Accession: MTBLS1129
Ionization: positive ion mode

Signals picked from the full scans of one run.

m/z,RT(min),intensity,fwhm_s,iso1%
318.875,6.51,1.3e4,2,-
231.907,6.51,1.0e4,13,-
319.194,6.51,9.2e3,2,-
300.992,6.52,1.1e4,5,19
399.177,6.54,1.0e4,3,-
383.204,6.54,2.1e5,3,14
406.272,6.54,1.4e4,4,-
115.963,6.72,1.2e4,118,-
167.012,6.76,9.6e3,28,-
722.519,6.83,1.1e4,4,44
225.911,6.96,1.3e4,64,-
425.215,7.00,2.2e5,3,16
441.187,7.00,1.2e4,4,25
214.918,7.01,1.0e6,1,-
84.958,7.01,8.9e5,1,-
279.094,7.01,6.3e4,1,14
298.042,7.01,3.4e4,2,-
241.978,7.01,1.6e4,2,-
321.208,7.01,1.5e4,2,-
101.947,7.01,1.0e4,2,-
241.882,7.01,1.0e4,2,-
338.342,7.01,9.4e3,2,-
724.527,7.07,9.2e3,4,-
399.770,7.09,1.2e4,79,48
371.264,7.13,1.7e4,69,-
706.523,7.14,1.2e4,4,39
780.552,7.19,9.1e3,6,-
125.086,7.21,1.0e4,4,-
788.617,7.21,1.3e4,5,-
466.328,7.22,1.1e4,4,24
142.982,7.27,9.4e3,3,-
125.086,7.35,1.2e4,7,-
125.083,7.44,1.2e4,20,-
788.613,7.45,2.1e4,19,-
217.104,7.50,9.3e3,4,-
214.918,7.51,1.0e6,2,-
84.958,7.51,8.6e5,1,-
332.330,7.51,1.5e4,2,-
338.342,7.51,1.3e4,5,-
256.263,7.51,1.3e4,4,-
